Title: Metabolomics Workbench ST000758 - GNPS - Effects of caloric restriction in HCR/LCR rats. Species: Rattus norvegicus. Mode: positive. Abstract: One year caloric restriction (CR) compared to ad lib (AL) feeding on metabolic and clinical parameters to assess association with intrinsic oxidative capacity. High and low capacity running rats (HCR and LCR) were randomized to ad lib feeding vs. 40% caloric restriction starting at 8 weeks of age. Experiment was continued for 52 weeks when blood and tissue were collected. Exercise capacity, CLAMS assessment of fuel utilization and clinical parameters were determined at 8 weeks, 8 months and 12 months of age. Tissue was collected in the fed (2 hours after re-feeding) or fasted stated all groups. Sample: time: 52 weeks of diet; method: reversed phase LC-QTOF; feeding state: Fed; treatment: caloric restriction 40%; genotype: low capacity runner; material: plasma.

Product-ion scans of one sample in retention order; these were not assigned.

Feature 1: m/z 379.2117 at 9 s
m/z                 relative abundance
149.0206            16
154.9298            8
172.9444            18
198.9568            4
214.9535            100
232.9655            18
256.9656            32
257.0029            16
258.9370            6
258.9618            23
274.9763            7
275.0117            9
276.9501            8
276.9724            7

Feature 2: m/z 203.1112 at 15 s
m/z                 relative abundance
82.9939             55
83.9956             4
101.0031            100
101.9441            3
102.0037            2
110.9968            5
119.0120            23
143.0129            18
143.0463            39
161.0210            7
161.0567            27
161.0829            5
173.0990            4
186.1048            3

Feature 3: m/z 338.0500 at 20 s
m/z                 relative abundance
71.0344             22
73.0317             5
88.0596             19
90.0573             4
105.0839            5
177.0332            98
179.0300            100
194.0575            2
196.0551            2
230.0325            3
232.0307            8
283.0352            4
285.0328            13

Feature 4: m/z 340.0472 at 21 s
m/z                 relative abundance
71.0387             14
73.0359             7
88.0644             11
90.0618             7
164.0701            2
177.0431            32
179.0401            100
181.0372            36
196.0673            2
232.0430            5
234.0401            4
285.0468            5
287.0454            11

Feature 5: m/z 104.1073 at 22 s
m/z                 relative abundance
58.0643             70
59.0716             6
60.0801             100

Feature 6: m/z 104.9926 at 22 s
m/z                 relative abundance
58.0658             3
59.0712             14
60.0825             6
61.0860             17
64.0179             100
64.0434             3
104.9928            45

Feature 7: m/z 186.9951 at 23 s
m/z                 relative abundance
104.9930            100
112.8969            43
186.9929            23

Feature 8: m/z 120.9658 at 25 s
m/z                 relative abundance
61.0421             31
61.0703             52
67.9895             5
77.0392             10
79.9917             52
91.0594             4
93.0744             4
103.1161            5
120.9686            100

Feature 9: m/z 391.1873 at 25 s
m/z                 relative abundance
112.8958            44
136.9397            8
149.0236            6
210.8718            2
226.9866            3
291.9297            2
292.8745            65
308.8505            2
355.2644            2
373.1952            1
391.1885            100

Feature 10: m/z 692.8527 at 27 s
m/z                 relative abundance
136.9383            21
176.8699            10
218.9408            59
234.9042            14
234.9188            8
300.9554            13
316.9176            100
332.8935            34
496.8972            65
512.8546            29
512.8894            21
594.8637            69
594.9295            13
633.1594            9

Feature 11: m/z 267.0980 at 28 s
m/z                 relative abundance
93.0753             1
98.9816             2
119.0445            3
119.0930            6
121.0633            4
133.0699            1
165.1022            2
193.1237            2
207.1052            4
249.1471            5
249.1812            16
249.1870            3
250.1197            1
267.0988            100

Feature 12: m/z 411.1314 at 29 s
m/z                 relative abundance
149.0237            4
211.0664            4
329.1041            3
333.1751            7
351.1854            16
358.2904            11
369.2001            7
373.1556            3
373.1747            7
375.1950            6
376.1912            4
393.1333            5
394.2279            3
411.1346            100

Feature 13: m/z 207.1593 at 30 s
m/z                 relative abundance
57.0347             3
59.0532             22
73.0673             100
118.9982            4
129.0716            4
131.1082            36
161.1320            4
172.1049            4
189.1246            2
189.1488            23

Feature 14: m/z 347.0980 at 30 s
m/z                 relative abundance
109.0637            4
119.0862            4
120.9662            100
121.0644            6
161.0953            4
171.1181            4
199.1078            4
265.1506            4
271.2081            4
287.0762            88
293.1859            4
311.1971            8
329.2102            11
347.0960            48

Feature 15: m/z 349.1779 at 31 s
m/z                 relative abundance
78.9572             13
120.9642            2
122.9244            9
122.9454            9
122.9660            23
151.1132            2
267.1411            4
287.0764            17
289.0733            16
296.2319            6
303.0696            2
331.1357            2
332.2603            3
349.1793            100

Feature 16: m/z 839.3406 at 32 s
m/z                 relative abundance
425.1354            48
453.1664            100
839.3365            13

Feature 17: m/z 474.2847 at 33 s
m/z                 relative abundance
59.0628             59
60.0657             10
88.0738             5
88.1136             100
149.0931            5
219.1836            4
414.1232            16
439.2245            4
457.3257            12
457.3603            9

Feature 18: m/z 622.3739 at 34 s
m/z                 relative abundance
104.1070            5
208.1394            6
219.1745            100
236.1684            3
387.1841            40
404.2054            33
415.2128            8
415.2373            5
432.2496            5
453.1674            19
563.2244            56
605.2678            12
605.3632            7
622.3689            66

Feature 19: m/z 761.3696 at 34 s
m/z                 relative abundance
375.1980            9
415.2091            18
416.2229            6
416.2445            4
425.1370            100
432.2453            2
433.2417            10
437.1732            5
437.1954            4
437.2111            4
453.1699            55
454.1608            9
455.1754            7
761.3745            16

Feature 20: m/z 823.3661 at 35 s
m/z                 relative abundance
409.1631            25
437.1931            100
453.1694            7
823.3619            21

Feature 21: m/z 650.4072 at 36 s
m/z                 relative abundance
119.0861            8
135.0796            3
203.1407            2
219.1740            57
281.1408            3
337.0962            1
387.1760            6
404.2119            2
415.2077            53
416.2113            2
432.2375            28
437.1942            2
454.1691            2
650.4031            100

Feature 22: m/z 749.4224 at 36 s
m/z                 relative abundance
415.2073            3
416.2115            5
433.2408            2
437.1922            75
453.1671            100
454.1649            6
455.1683            9
731.3848            3

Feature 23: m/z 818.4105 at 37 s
m/z                 relative abundance
119.0855            11
135.0801            3
281.1381            5
387.1792            24
404.2057            14
415.2110            100
432.2373            52
818.4113            20

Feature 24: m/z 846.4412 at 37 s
m/z                 relative abundance
119.0858            13
135.0805            5
281.1385            10
295.1172            3
397.2009            3
415.2107            100
432.2374            40
846.4401            15

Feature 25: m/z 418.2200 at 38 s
m/z                 relative abundance
91.0526             3
117.0724            3
118.0733            3
119.0854            50
120.0897            44
121.0929            15
122.0957            4
134.0652            2
135.0767            4
137.0838            2
283.1405            2
340.1631            4
400.2146            4
418.2200            100

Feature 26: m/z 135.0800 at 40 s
m/z                 relative abundance
51.0317             8
63.0279             2
65.0400             31
67.0580             4
77.0423             8
79.0556             6
91.0565             100
98.9763             13
105.0739            29
107.0872            80

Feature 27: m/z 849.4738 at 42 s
m/z                 relative abundance
119.0861            19
120.0896            9
135.0807            5
281.1377            6
282.1418            5
283.1462            4
415.2113            54
416.2148            100
417.2170            99
418.2200            49
432.2396            22
433.2425            48
434.2422            55
435.2466            25

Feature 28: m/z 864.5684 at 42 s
m/z                 relative abundance
119.0851            11
281.1341            5
415.2096            100
416.2114            12
416.2282            8
417.2114            8
432.2343            48
433.2372            20
434.2521            6
448.1917            5
449.2291            10
450.1760            6
453.1750            6
864.5760            12

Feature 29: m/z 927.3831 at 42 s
m/z                 relative abundance
453.1613            10
513.1329            3
513.1769            100
867.3651            20
927.3818            50

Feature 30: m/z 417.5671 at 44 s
m/z                 relative abundance
91.0548             3
107.0862            3
119.0861            100
120.0895            66
121.0930            18
133.0647            2
135.0803            9
136.0836            7
137.0867            3
283.1454            3
399.2058            2

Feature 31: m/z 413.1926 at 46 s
m/z                 relative abundance
107.0861            9
119.0869            9
133.0644            97
133.0777            17
135.0793            10
199.1098            11
263.1262            9
279.1226            53
395.2024            10
395.3165            17
396.2979            20
396.3192            14
396.3836            11
413.1940            100

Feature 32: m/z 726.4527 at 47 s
m/z                 relative abundance
119.0854            11
135.0805            4
277.2144            4
281.1356            7
295.2268            14
397.2016            2
415.2106            100
432.2358            29

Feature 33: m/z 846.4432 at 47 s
m/z                 relative abundance
119.0859            10
135.0803            3
281.1384            7
415.2105            100
432.2375            26
846.4406            10

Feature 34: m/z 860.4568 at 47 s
m/z                 relative abundance
119.0854            8
133.1015            5
135.0795            2
281.1381            3
295.1525            5
415.2104            33
429.2270            100
432.2373            11
445.2498            3
446.2523            63
454.1557            3
474.2626            3
800.3889            2
860.4547            23

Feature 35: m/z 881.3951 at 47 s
m/z                 relative abundance
415.2045            2
453.1656            19
467.1821            100
821.3949            2
881.3826            11

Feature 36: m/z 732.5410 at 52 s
m/z                 relative abundance
117.0909            3
175.1338            3
233.1775            3
317.2096            2
415.2119            7
416.2089            2
417.2204            2
437.1960            14
438.1964            18
453.1660            3
454.1738            3
612.1540            2
715.5222            14
732.5463            100

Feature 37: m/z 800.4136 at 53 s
m/z                 relative abundance
119.0864            11
135.0802            3
219.1017            2
281.1387            6
313.1208            12
369.1808            52
386.2082            25
397.1990            3
415.2114            100
432.2382            30
453.1657            4
454.1667            2
800.4135            24

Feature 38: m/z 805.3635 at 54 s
m/z                 relative abundance
391.1582            5
391.1819            7
391.2093            10
421.2208            17
435.1576            2
437.1486            4
437.1937            100
439.2364            3
453.1782            6
805.3696            24

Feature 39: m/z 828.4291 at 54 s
m/z                 relative abundance
119.0865            14
247.1289            3
263.1291            15
397.2008            92
414.2267            100
415.2136            25
432.2401            9
460.2770            3
828.4296            19

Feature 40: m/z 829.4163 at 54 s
m/z                 relative abundance
119.0853            15
120.0906            4
129.0542            3
247.1362            4
263.1283            10
264.1346            9
397.2023            60
398.2044            63
414.2279            58
415.2255            100
416.2196            18
432.2374            7
433.2467            6
437.1974            11

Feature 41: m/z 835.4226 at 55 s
m/z                 relative abundance
287.1458            3
420.2181            3
421.2184            100
437.1935            23
439.2323            4
453.1710            3
775.4041            3
835.4183            61

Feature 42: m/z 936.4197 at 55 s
m/z                 relative abundance
119.0852            3
393.0794            3
415.2097            28
432.2311            5
449.1474            17
505.2200            3
522.2352            10
616.1750            100
919.4133            4
936.4238            38

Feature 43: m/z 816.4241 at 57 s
m/z                 relative abundance
119.0858            19
133.0647            11
251.1281            45
261.1118            17
263.1288            22
281.1356            9
385.2014            38
402.2271            25
415.2131            100
432.2396            42
439.2488            46
457.2567            15
474.2851            50
816.4218            36

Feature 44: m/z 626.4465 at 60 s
m/z                 relative abundance
104.1070            6
163.0743            4
184.0712            9
230.2474            79
313.1396            4
450.2305            7
507.1985            4
524.2638            6
558.2155            4
564.2003            4
564.2203            4
566.2764            100
587.2985            5
626.4495            33

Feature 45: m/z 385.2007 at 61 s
m/z                 relative abundance
119.0866            3
133.0656            100
133.0882            4
151.0750            3
235.1314            15
251.1269            52
264.9519            12
265.1414            5
282.2567            3
343.1786            3
350.2643            7
367.2045            8
368.2477            4
368.2705            6

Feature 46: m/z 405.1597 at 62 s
m/z                 relative abundance
105.0697            9
121.0639            6
133.0643            31
159.1112            11
241.0186            10
277.0384            5
293.0390            21
332.1334            22
337.1792            6
345.1876            13
349.0950            57
388.1880            31
388.3381            15
405.1613            100

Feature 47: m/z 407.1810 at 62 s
m/z                 relative abundance
59.0590             1
59.0639             1
133.0620            1
195.1222            1
198.9507            2
286.9758            3
295.0412            1
318.1999            2
343.2198            1
350.3726            1
351.0929            12
407.1802            100

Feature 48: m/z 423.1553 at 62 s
m/z                 relative abundance
149.0228            3
214.9550            1
233.0017            1
255.1250            1
275.0078            3
279.1484            2
293.0337            2
294.0348            6
302.9689            3
349.0938            4
350.1058            10
405.2518            1
406.1545            9
423.1568            100

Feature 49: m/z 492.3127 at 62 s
m/z                 relative abundance
86.0973             5
88.1141             3
104.1089            7
184.0734            27
251.0444            2
251.0538            4
307.1131            17
363.1725            20
419.2233            7
419.2397            4
475.2303            3
475.2442            17
475.2955            52
492.3059            100

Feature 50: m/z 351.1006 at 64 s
m/z                 relative abundance
119.0861            2
133.0240            2
133.0639            1
193.0645            10
221.0980            1
221.1104            1
231.0742            3
233.0497            1
259.0771            3
277.0865            15
295.0981            2
319.2153            1
319.2304            1
351.0999            100

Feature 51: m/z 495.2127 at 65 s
m/z                 relative abundance
86.0973             4
104.1051            8
105.1161            3
125.0009            7
184.0737            100
185.0753            27
185.0987            4
216.9564            3
312.2562            5
418.2433            5
435.1616            6
435.1850            4
477.3146            31
495.2117            92

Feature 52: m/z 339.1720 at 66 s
m/z                 relative abundance
98.9754             29
116.9864            10
128.0668            9
129.0691            13
147.1258            7
158.9984            55
177.0076            13
219.0185            31
227.0471            66
237.0230            8
256.9704            10
283.1093            100
321.2199            7
339.1757            61

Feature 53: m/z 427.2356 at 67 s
m/z                 relative abundance
59.0631             25
88.1134             9
119.0895            5
329.1220            7
410.2323            7
427.2347            100

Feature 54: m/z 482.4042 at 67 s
m/z                 relative abundance
89.0634             4
124.9954            3
133.0880            4
184.0730            100
283.1774            16
421.9811            3
422.2377            5
464.2963            3
464.3184            4
464.4539            2
465.3726            9
465.3945            4
482.3976            7

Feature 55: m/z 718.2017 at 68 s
m/z                 relative abundance
274.2728            4
547.3380            3
557.1584            4
557.1860            2
616.1793            100

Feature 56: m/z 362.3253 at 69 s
m/z                 relative abundance
109.0995            4
159.0813            4
161.1314            4
163.0793            4
172.9427            4
240.9888            5
241.9893            25
291.1961            13
300.2901            37
302.1385            9
327.2213            7
327.2464            23
345.2213            12
362.3285            100

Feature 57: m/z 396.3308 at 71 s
m/z                 relative abundance
57.0761             5
71.0873             5
85.1019             5
89.0616             13
101.0584            10
133.0841            21
149.0240            69
239.1498            48
249.0724            8
261.1485            7
273.2379            5
379.2117            34
379.3074            100
396.3278            48

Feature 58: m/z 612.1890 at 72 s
m/z                 relative abundance
184.0763            3
223.0529            7
271.2093            7
279.1147            17
335.1753            11
483.0214            2
483.0425            3
539.0978            16
565.1665            2
595.1628            100
612.1865            67

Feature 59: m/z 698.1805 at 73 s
m/z                 relative abundance
420.1733            4
498.1403            5
521.1401            25
535.1480            4
594.1680            21
594.1903            10
612.1961            7
638.1556            100
656.1739            86
657.0988            4
698.1713            96

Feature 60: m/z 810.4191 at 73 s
m/z                 relative abundance
207.1047            2
263.1263            7
397.2007            100
414.2295            5
520.3424            2
616.1755            17
793.5310            6
810.4124            5

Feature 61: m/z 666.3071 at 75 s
m/z                 relative abundance
104.1094            4
184.0719            15
282.0426            2
296.0587            1
367.1950            21
503.1737            3
503.1937            1
520.3298            7
520.3491            2
547.2114            6
550.2563            10
606.2440            1
606.2842            39
666.3022            100

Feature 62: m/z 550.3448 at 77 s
m/z                 relative abundance
104.1084            3
119.0855            3
161.0209            2
311.2733            3
367.2790            2
399.1693            2
447.2500            1
447.2590            2
477.2016            4
477.2213            2
491.2758            35
508.1242            3
533.2515            17
550.3488            100

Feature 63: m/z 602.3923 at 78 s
m/z                 relative abundance
104.1073            3
184.0733            10
526.3270            5
544.3396            100
602.3898            8

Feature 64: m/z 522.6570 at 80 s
m/z                 relative abundance
86.0982             6
104.1083            24
105.1115            9
106.1132            2
125.0003            7
184.0740            100
185.0773            46
186.0784            32
339.2799            4
445.2620            3
504.3355            59
520.6735            6

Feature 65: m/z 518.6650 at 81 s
m/z                 relative abundance
88.1114             13
88.1194             8
104.1044            9
184.0763            100
313.2721            40
455.1772            14
455.2019            10
459.2410            68
465.3224            19
502.3297            20

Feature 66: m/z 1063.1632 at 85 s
m/z                 relative abundance
104.1081            3
184.0704            2
483.2437            3
484.2501            2
520.3389            14
521.3499            2
526.3267            1
542.3242            5
543.3199            6
544.3348            12
566.3070            2
623.4344            2
1060.2368           2
1063.1573           100

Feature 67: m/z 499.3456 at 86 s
m/z                 relative abundance
127.0067            2
184.0745            32
185.0760            17
186.0776            22
187.0804            5
327.2041            2
328.2056            3
438.2283            2
443.2772            3
481.3421            5
482.3672            6
496.3504            4
497.7475            2
499.3486            100

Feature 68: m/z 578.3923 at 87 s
m/z                 relative abundance
104.1084            3
184.0738            10
313.2743            2
451.1640            5
459.2502            6
502.3325            5
518.3193            31
520.3395            100
561.2761            5
578.3948            9

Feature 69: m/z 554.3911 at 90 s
m/z                 relative abundance
184.0747            37
478.3315            4
496.3412            100
554.3924            11

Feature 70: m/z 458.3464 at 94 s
m/z                 relative abundance
89.0612             3
121.0643            5
133.0864            4
165.0954            5
209.1163            8
247.2015            4
291.2281            7
291.2585            3
315.1794            51
400.3589            4
441.3223            74
458.3444            100

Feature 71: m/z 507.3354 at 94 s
m/z                 relative abundance
86.0989             7
104.1073            18
184.0743            30
313.2763            18
342.1858            8
419.2574            7
459.2473            41
462.2883            16
478.3252            47
480.2908            5
480.3057            11
490.2264            4
496.3396            100
498.3192            11

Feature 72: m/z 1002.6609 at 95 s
m/z                 relative abundance
104.1072            1
184.0721            1
459.2537            2
478.3295            1
496.3398            11
497.3333            1
510.3590            1
518.3196            4
599.4381            1
754.9978            2
991.6713            22
992.6739            2
999.9050            1
1002.6591           100

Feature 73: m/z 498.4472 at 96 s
m/z                 relative abundance
86.0978             6
104.1081            27
105.1110            10
106.1135            3
124.9999            8
184.0737            100
185.0766            50
186.0780            38
314.2779            4
315.2805            6
421.2625            4
478.3306            3
480.3358            62
496.7484            5

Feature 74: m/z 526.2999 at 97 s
m/z                 relative abundance
89.0596             8
104.1085            15
124.9984            7
133.0860            12
177.1096            17
184.0749            20
327.2037            44
341.1834            9
475.2280            7
509.1998            7
509.3558            7
509.4008            27
518.3163            31
526.3069            100

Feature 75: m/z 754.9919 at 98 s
m/z                 relative abundance
104.1089            5
184.0736            10
386.0623            2
459.2468            19
478.3317            12
496.3392            74
497.3360            2
518.3223            86
754.9915            100

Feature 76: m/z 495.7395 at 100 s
m/z                 relative abundance
86.0977             5
104.1079            23
125.0001            6
166.0625            2
184.0737            100
258.1100            3
313.2745            7
419.2566            2
478.3289            40

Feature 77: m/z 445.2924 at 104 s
m/z                 relative abundance
147.1153            1
205.0389            1
215.1435            1
223.0506            3
279.1167            2
327.2134            1
333.0646            3
335.1833            2
344.1973            2
389.1144            1
389.1313            4
427.3281            1
429.0906            1
445.2922            100

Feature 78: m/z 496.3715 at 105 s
m/z                 relative abundance
86.0980             6
104.1085            30
125.0004            9
166.0628            3
184.0738            100
258.1106            4
313.2742            11
419.2561            4
478.3298            58
494.7515            6

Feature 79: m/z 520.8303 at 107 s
m/z                 relative abundance
86.0981             11
104.1080            20
166.0577            5
184.0719            80
184.0926            4
313.2679            6
460.2477            9
461.2489            7
481.2972            9
497.3563            9
503.2347            40
504.3462            12
518.3212            12
520.8324            100

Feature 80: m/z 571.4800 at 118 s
m/z                 relative abundance
89.0611             17
133.0861            35
134.0897            9
177.1120            18
178.1159            7
221.1381            5
283.1745            4
327.2028            4
328.2054            4
371.2279            83
372.2318            100
512.2863            9
554.4352            25
569.6258            3

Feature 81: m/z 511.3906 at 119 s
m/z                 relative abundance
86.0978             5
104.1081            25
105.1111            7
125.0003            7
184.0736            100
185.0766            31
258.1091            3
327.2899            2
328.2932            6
434.2737            3
493.3479            54
509.7217            5

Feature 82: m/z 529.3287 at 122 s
m/z                 relative abundance
104.1085            8
133.0867            1
309.2075            2
327.2888            3
329.2095            4
330.2063            4
445.2012            2
463.2045            1
489.2220            2
492.2828            3
492.3499            11
499.7904            4
512.4124            3
529.3310            100

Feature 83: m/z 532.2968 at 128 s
m/z                 relative abundance
104.1073            4
119.0855            100
120.0885            40
133.0643            17
134.0680            7
263.1295            5
264.1301            5
307.1164            6
308.1204            5
397.2000            5
398.2055            14
411.1811            5
412.1823            11
473.2648            33

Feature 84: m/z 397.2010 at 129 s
m/z                 relative abundance
107.0837            6
119.0857            100
135.0805            7
149.0243            13
150.0300            6
196.1277            6
239.1689            5
263.1272            20
295.1954            5
296.2003            12
314.2064            10
314.2219            5
352.3275            5
397.2052            81

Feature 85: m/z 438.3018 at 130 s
m/z                 relative abundance
89.0607             17
133.0858            27
151.0972            3
177.1118            7
195.1232            4
239.1494            100
421.3531            50

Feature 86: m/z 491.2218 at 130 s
m/z                 relative abundance
321.0370            24
323.0329            38
335.1812            11
377.0932            14
378.0934            22
378.1078            6
379.1000            58
420.7775            8
433.1505            23
434.1544            26
435.1609            81
456.3302            7
460.7971            7
491.2235            100

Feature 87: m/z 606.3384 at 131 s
m/z                 relative abundance
76.0780             2
146.9819            4
184.0686            3
341.3014            6
383.3290            9
487.2755            19
546.3524            100

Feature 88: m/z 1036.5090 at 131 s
m/z                 relative abundance
119.0853            4
263.1280            2
307.1173            2
397.2018            6
411.1790            3
531.2737            100
548.3002            45
1036.5098           30

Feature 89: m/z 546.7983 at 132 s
m/z                 relative abundance
146.9819            22
341.3048            41
487.2796            100
488.2842            4
546.7974            4

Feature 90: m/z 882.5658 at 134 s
m/z                 relative abundance
184.0730            4
195.1230            33
352.3153            3
377.3254            52
394.3533            100
531.2751            13
532.2802            20
533.2824            12
549.2903            4
550.3033            8
626.3275            5
822.5392            9
822.5702            13
882.5673            25

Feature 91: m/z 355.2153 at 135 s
m/z                 relative abundance
295.1953            100
313.2050            48
331.2181            5
355.2171            11
